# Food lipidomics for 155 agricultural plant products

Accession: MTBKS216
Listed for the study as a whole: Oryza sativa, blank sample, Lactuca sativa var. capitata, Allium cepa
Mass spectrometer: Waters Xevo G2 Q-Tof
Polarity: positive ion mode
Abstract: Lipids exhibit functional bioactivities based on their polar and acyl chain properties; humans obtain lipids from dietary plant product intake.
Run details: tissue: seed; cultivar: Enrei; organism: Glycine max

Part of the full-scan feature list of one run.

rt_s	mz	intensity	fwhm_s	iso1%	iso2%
136	215.1245	9.6e2	3	-	-
136	241.1436	8.5e2	6	-	-
136	353.3282	7.2e2	3	-	-
136	227.2054	5.8e2	2	-	-
137	271.1529	9.4e2	4	-	-
137	244.1552	8.8e2	7	-	-
137	179.1080	8.5e2	6	-	-
137	275.2574	7.4e2	3	-	-
137	195.1027	1.4e3	2	-	-
137	139.0458	8.3e2	5	-	-
137	129.0977	7.5e2	2	-	-
137	239.1660	5.9e2	2	-	-
137	193.1377	5.8e2	2	-	-
137	157.0895	1.1e3	5	-	-
137	391.2808	1.0e3	10	-	-
137	245.1421	1.0e3	1	-	-
137	193.1250	9.5e2	6	-	-
137	171.1497	1.6e3	2	-	-
137	269.2485	1.3e3	23	-	-
137	814.5618	7.9e2	6	-	-
137	246.1748	5.9e2	2	-	-
138	157.0855	8.6e2	3	-	-
138	831.5565	6.2e2	2	-	-
138	195.1167	5.7e2	2	-	-
138	267.1532	9.2e2	3	-	-
138	353.3414	1.1e3	5	-	-
138	211.0981	1.1e3	3	-	-
138	524.3730	1.1e3	4	-	-
138	213.1480	8.8e2	5	-	-
138	237.1484	7.1e2	2	-	-
138	211.1342	2.0e3	24	-	-
139	188.9591	1.7e3	41	-	-
139	251.1879	1.4e3	11	-	-
139	141.0911	9.5e2	6	-	-
139	146.9854	9.0e2	3	-	-
139	237.1788	5.9e2	2	-	-
139	195.1416	7.1e2	6	-	-
139	255.1632	1.1e3	4	-	-
139	274.1660	7.3e2	7	-	-
139	255.2292	7.0e2	5	-	-
139	182.1938	6.8e2	2	-	-
140	288.1802	1.5e3	4	-	-
140	185.1171	9.5e2	7	-	-
140	197.1197	8.1e2	6	-	-
140	272.1466	6.2e2	1	-	-
140	267.1590	6.0e2	3	-	-
140	129.0993	1.1e3	2	-	-
140	225.1142	9.3e2	6	-	-
140	524.3610	8.5e2	2	-	-
140	256.1596	5.8e2	3	-	-
140	155.1112	5.6e2	2	-	-
140	337.2730	1.5e3	3	-	-
140	107.0716	6.2e2	6	-	-
140	147.9298	1.7e3	5	-	-
140	193.1438	1.2e3	2	-	-
140	225.1532	9.0e2	3	-	-
140	199.1320	7.3e2	1	-	-
140	187.0969	7.3e2	3	-	-
140	271.1560	7.3e2	2	-	-
140	193.1260	7.2e2	2	-	-
140	830.5463	7.0e2	5	-	-
140	228.1324	6.3e2	2	-	-
141	281.2492	1.9e3	3	-	-
141	211.1320	1.6e3	2	-	-
141	283.2630	1.1e3	15	-	-
141	185.0854	5.6e2	3	-	-
141	373.3122	1.8e3	3	-	-
141	190.9566	1.6e3	1	-	-
141	300.2887	1.6e3	3	-	-
141	139.0510	9.9e2	6	-	-
141	245.2282	8.0e2	2	-	-
141	269.1397	7.3e2	5	-	-
141	393.2368	2.1e3	4	-	-
141	205.0865	1.6e3	14	-	-
141	318.1902	5.6e2	2	-	-
141	391.2855	1.2e3	3	-	-
141	213.1536	8.8e2	3	-	-
141	115.0772	8.3e2	3	-	-
141	113.0622	6.4e2	7	-	-
141	289.2719	5.8e2	3	-	-
142	183.1047	1.9e3	4	-	-
142	213.1140	1.2e3	7	-	-
142	311.2980	1.0e3	2	-	-
142	293.1801	6.4e2	3	-	-
142	846.5354	1.2e3	2	-	-
142	714.4675	1.0e3	7	-	-
142	275.2511	6.4e2	2	-	-
142	101.0605	8.3e2	4	-	-
142	199.1707	7.7e2	3	-	-
142	405.2638	7.4e2	3	-	-
142	156.1121	6.4e2	3	-	-
142	241.1462	6.1e2	2	-	-
142	171.1502	1.2e3	4	-	-
142	225.1092	1.1e3	4	-	-
142	244.1586	9.8e2	6	-	-
142	257.1406	8.9e2	2	-	-
142	269.1367	6.7e2	2	-	-
143	715.4825	7.1e2	3	-	-
143	190.9576	1.4e3	3	-	-
143	283.2674	9.3e2	6	-	-
143	253.1434	7.7e2	2	-	-
143	144.9913	7.6e2	2	-	-
143	229.1035	7.0e2	2	-	-
143	223.1335	8.4e2	7	-	-
143	271.1537	8.1e2	5	-	-
143	676.4485	7.9e2	3	-	-
143	283.1538	7.7e2	6	-	-
143	282.2803	6.8e2	3	-	-
143	288.1719	5.7e2	4	-	-
144	229.1449	1.5e3	6	-	-
144	269.2472	1.4e3	3	-	-
144	209.1200	1.3e3	5	-	-
144	119.0909	8.2e2	13	-	-
144	580.3966	7.3e2	2	-	-
144	129.1019	7.3e2	4	-	-
144	280.1608	7.3e2	2	-	-
144	305.2466	5.7e2	5	-	-
144	239.1269	1.0e3	3	-	-
144	129.0923	7.3e2	3	-	-
144	227.2004	6.9e2	4	-	-
144	193.1237	5.7e2	6	-	-
144	139.1159	5.7e2	2	-	-
145	225.1043	9.7e2	2	-	-
145	211.0979	5.8e2	3	-	-
145	253.1786	5.8e2	3	-	-
145	267.1530	1.1e3	6	-	-
145	213.1499	7.7e2	5	-	-
145	392.2948	7.0e2	3	-	-
145	281.1662	6.5e2	3	-	-
146	141.0913	9.5e2	5	-	-
146	157.0874	1.2e3	14	-	-
146	217.1078	6.3e2	9	-	-
147	123.0814	1.3e3	25	-	-
147	566.3840	1.1e3	5	-	-
147	243.1227	1.0e3	4	-	-
147	271.2740	9.2e2	5	-	-
147	201.1092	8.3e2	4	-	-
147	127.0751	7.3e2	5	-	-
147	197.1536	7.9e2	9	-	-
147	296.2635	6.8e2	2	-	-
147	183.1416	6.0e2	4	-	-
147	130.1601	5.9e2	2	-	-
147	257.1373	9.6e2	2	-	-
147	246.1725	8.3e2	11	-	-
147	293.1737	1.0e3	2	-	-
147	245.1387	8.7e2	2	-	-
147	197.1580	8.5e2	3	-	-
147	262.1642	7.9e2	3	-	-
147	354.3408	7.6e2	2	-	-
147	315.2565	7.4e2	1	-	-
148	187.0952	1.0e3	9	-	-
148	211.0949	9.1e2	5	-	-
148	255.1234	7.7e2	2	-	-
148	245.1357	6.6e2	6	-	-
148	808.5529	6.4e2	2	-	-
148	190.9591	1.2e3	11	-	-
148	171.1028	1.1e3	3	-	-
148	121.1232	1.1e3	2	-	-
148	482.3237	8.1e2	4	-	-
148	288.1826	7.6e2	3	-	-
148	199.1731	6.1e2	3	-	-
148	237.1481	5.6e2	4	-	-
148	228.1970	1.7e3	21	-	-
148	269.2499	1.1e3	9	-	-
148	269.1386	1.0e3	6	-	-
148	185.0837	8.8e2	1	-	-
148	299.2590	6.0e2	5	-	-
149	326.3042	2.2e3	2	-	-
149	155.1073	1.6e3	3	-	-
149	215.1308	5.9e2	6	-	-
149	262.1708	7.0e2	2	-	-
149	237.1519	6.0e2	2	-	-
149	271.1553	5.8e2	2	-	-
149	171.1505	1.2e3	8	-	-
149	550.3859	1.1e3	3	31	-
149	115.0784	7.7e2	3	-	-
149	251.1811	1.0e3	2	-	-
149	288.1775	1.0e3	2	-	-
149	229.1063	8.5e2	2	-	-
149	283.1586	6.6e2	5	-	-
149	814.5581	5.8e2	4	-	-
150	271.2779	1.1e3	2	-	-
150	269.1793	5.8e2	4	-	-
150	311.2942	1.4e3	3	-	-
150	201.1133	1.3e3	15	-	-
150	129.1009	1.2e3	5	-	-
150	171.1462	9.2e2	2	-	-
150	169.1206	8.8e2	2	-	-
150	151.0976	8.2e2	4	-	-
150	155.0727	5.8e2	5	-	-
150	271.1906	5.6e2	7	-	-
150	293.1798	8.7e2	3	-	-
150	197.1154	7.3e2	2	-	-
150	239.1304	7.4e2	6	-	-
150	179.1064	6.3e2	8	-	-
150	225.1157	6.3e2	2	-	-
150	215.1265	5.5e2	2	-	-
151	353.3410	1.4e3	12	-	-
151	391.2791	1.2e3	3	-	-
151	245.1472	6.7e2	3	-	-
151	139.1100	6.2e2	3	-	-
151	182.1915	8.4e2	5	-	-
151	256.1594	8.1e2	1	-	-
151	253.1821	5.9e2	4	-	-
152	271.2747	1.2e3	4	-	-
152	318.1908	7.4e2	1	-	-
152	251.1879	8.9e2	2	-	-
152	225.1097	9.6e2	4	-	-
152	213.1454	9.4e2	4	-	-
152	171.1006	9.2e2	4	-	-
152	101.0612	8.0e2	3	-	-
152	304.1746	6.2e2	5	-	-
152	169.1243	5.7e2	2	-	-
153	283.2676	9.6e2	1	-	-
153	215.1643	5.7e2	9	-	-
153	601.4213	9.0e2	3	49	-
153	209.1147	7.9e2	2	-	-
153	215.1298	7.4e2	2	-	-
153	137.0937	5.6e2	1	-	-
153	269.2457	1.1e3	3	29	-
153	187.0936	8.8e2	2	-	-
153	153.0926	8.5e2	6	-	-
153	204.1216	7.8e2	2	-	-
153	156.1151	6.2e2	2	-	-
154	311.2996	1.3e3	2	-	-
154	601.4139	1.2e3	4	36	-
154	369.2338	1.1e3	2	-	-
154	209.1194	9.0e2	2	-	-
154	185.1147	7.6e2	4	-	-
154	119.0889	6.8e2	6	-	-
154	690.4658	6.1e2	2	-	-
154	211.1337	1.9e3	6	16	-
154	188.9561	1.5e3	4	-	-
154	369.2537	7.9e2	2	-	-
154	201.1110	6.1e2	2	-	-
154	600.4177	1.2e3	4	-	-
154	354.3375	1.1e3	2	-	-
154	251.1833	1.0e3	1	-	-
154	139.0453	8.2e2	4	-	-
154	227.1605	6.1e2	2	-	-
154	348.3095	5.6e2	2	-	-
154	282.2785	1.5e3	4	-	-
154	271.2772	1.4e3	1	-	-
154	812.5421	8.2e2	7	62	-
154	313.2716	7.6e2	4	-	-
154	199.0972	7.3e2	8	-	-
154	225.1486	6.8e2	5	-	-
155	260.1501	1.4e3	21	-	-
155	244.1556	1.0e3	3	-	-
155	271.1581	7.0e2	6	-	-
155	146.9787	6.7e2	3	-	-
155	127.0776	6.6e2	2	-	-
155	151.0970	5.7e2	4	-	-
155	199.1760	5.6e2	3	-	-
155	354.2738	6.8e2	2	-	-
155	171.1041	1.1e3	6	-	-
155	115.0784	6.2e2	4	-	-
155	211.1265	1.4e3	3	-	-
155	195.1244	1.1e3	1	-	-
155	187.1382	5.9e2	4	-	-
156	171.1460	7.7e2	2	-	-
156	245.1381	7.5e2	4	-	-
156	225.1874	7.2e2	4	-	-
156	171.0650	6.7e2	2	-	-
156	193.1226	6.6e2	3	-	-
156	134.1190	6.0e2	4	-	-
156	113.0616	5.6e2	4	-	-
156	167.1071	1.1e3	15	-	-
156	156.0760	7.8e2	2	-	-
156	225.1493	5.7e2	2	-	-
156	194.1194	5.6e2	3	-	-
156	267.1506	1.0e3	4	-	-
157	185.0841	1.0e3	4	-	-
157	195.1371	9.4e2	2	-	-
157	311.2939	9.0e2	8	-	-
157	246.1716	7.4e2	3	-	-
157	255.1225	6.6e2	5	-	-
157	141.0923	1.1e3	15	-	-
157	165.0902	9.9e2	3	-	-
157	262.1665	7.8e2	2	-	-
157	129.0973	6.7e2	2	-	-
157	169.1223	6.1e2	4	-	-
157	243.1201	6.0e2	2	-	-
157	188.9592	1.8e3	11	-	-
157	185.1180	1.1e3	9	-	-
157	251.1861	1.0e3	2	-	-
157	201.1144	9.4e2	7	-	-
157	257.1381	8.4e2	2	-	-
157	197.1178	1.1e3	3	-	-
157	269.2489	7.7e2	3	-	-
158	205.0880	1.4e3	8	-	-
158	274.1635	1.0e3	4	-	-
158	193.1438	9.8e2	3	-	-
158	127.1125	7.7e2	3	-	-
158	255.1258	7.5e2	2	-	-
158	151.0991	6.3e2	4	-	-
158	237.1514	5.6e2	3	-	-
158	283.2635	8.2e2	5	-	-
158	227.1987	7.9e2	6	-	-
158	167.0734	6.6e2	1	-	-
158	303.2871	6.5e2	4	-	-
158	119.0920	6.1e2	5	-	-
158	255.1581	1.0e3	5	-	-
158	209.1186	9.9e2	3	-	-
158	146.9822	8.3e2	6	-	-
158	211.0966	6.8e2	2	-	-
158	311.2899	6.8e2	3	-	-
158	113.0586	6.2e2	1	-	-
158	600.4184	6.0e2	3	-	-
158	130.1585	5.5e2	5	-	-
159	282.2790	1.7e3	3	28	-
159	225.1464	8.9e2	1	-	-
159	253.1462	8.8e2	6	-	-
159	225.1121	7.9e2	4	-	-
159	283.1545	7.3e2	2	-	-
159	199.0989	9.7e2	4	-	-
159	253.1819	7.3e2	2	-	-
159	812.5467	5.7e2	2	-	-
159	183.1405	6.5e2	2	-	-
159	229.1420	1.1e3	3	-	-
159	288.1807	9.7e2	9	-	-
159	293.1728	9.0e2	2	-	-
159	245.1408	7.3e2	4	-	-
159	280.1613	6.5e2	3	-	-
160	179.1073	8.8e2	3	-	-
160	615.4227	7.9e2	3	-	-
160	170.1288	1.8e3	10	-	-
160	201.1114	1.1e3	7	-	-
160	237.1449	7.7e2	2	-	-
160	181.0870	7.4e2	3	-	-
160	227.2039	7.3e2	7	-	-
160	257.1417	6.4e2	2	-	-
160	271.2721	1.4e3	6	-	-
160	391.2873	1.4e3	3	-	-
160	255.1928	8.3e2	5	-	-
160	267.1461	7.7e2	2	-	-
160	255.1224	6.7e2	2	-	-
160	395.3648	8.5e2	2	-	-
160	271.1518	7.6e2	4	-	-
160	304.1757	6.6e2	4	-	-
160	358.3008	6.4e2	2	-	-
161	379.2824	2.2e3	3	-	-
161	271.2758	1.3e3	4	-	-
161	253.1411	1.2e3	7	-	-
161	566.3840	1.1e3	2	-	-
161	286.1599	7.8e2	1	-	-
161	215.1292	7.2e2	2	-	-
161	374.3287	1.1e3	2	-	-
161	225.1112	8.5e2	4	-	-
161	211.0995	7.6e2	1	-	-
161	339.2906	6.1e2	4	-	-
161	228.1933	1.7e3	2	-	-
161	195.1232	8.3e2	3	-	-
162	244.1542	1.2e3	11	-	-
162	209.1166	9.3e2	4	-	-
162	814.5508	2.1e3	3	48	-
162	283.2625	1.7e3	3	-	-
162	171.1486	1.5e3	10	-	-
162	190.9561	1.4e3	4	-	-
162	394.3349	6.0e2	3	-	-
163	591.4270	2.1e3	3	41	-
163	181.1214	8.4e2	2	-	-
163	228.1290	6.0e2	2	-	-
163	251.1859	1.6e3	3	-	-
163	171.1044	8.4e2	6	-	-
163	237.1839	7.0e2	2	-	-
163	127.1122	6.1e2	2	-	-
163	193.1407	5.8e2	4	-	-
163	166.9577	5.7e2	5	-	-
163	111.0859	8.6e2	2	-	-
163	130.1564	5.7e2	2	-	-
164	255.1611	1.6e3	5	-	-
164	205.0846	1.5e3	3	-	-
164	225.1493	7.6e2	6	-	-
164	311.1824	7.4e2	2	-	-
164	185.1154	9.7e2	6	-	-
164	346.2938	6.0e2	3	-	-
164	190.9585	1.6e3	13	-	-
164	205.0917	1.5e3	2	-	-
164	213.1137	1.3e3	2	-	-
164	123.0798	1.2e3	3	-	-
164	137.0978	8.8e2	3	-	-
164	151.1004	8.7e2	1	-	-
164	199.1707	7.8e2	5	-	-
164	302.1911	6.7e2	4	-	-
164	125.0972	6.2e2	6	-	-
164	237.1449	5.9e2	8	-	-
164	276.1510	7.2e2	5	-	-
164	156.1111	6.5e2	2	-	-
164	318.1875	5.6e2	7	-	-
164	237.1485	5.6e2	4	-	-
165	814.5594	2.2e3	4	-	-
165	157.0858	1.3e3	24	-	-
165	123.0828	1.1e3	7	-	-
165	239.1294	8.6e2	8	-	-
165	169.1216	7.6e2	2	-	-
165	204.1272	6.7e2	1	-	-
165	230.1403	6.1e2	2	-	-
165	394.2127	6.1e2	3	-	-
165	117.0914	5.5e2	2	-	-
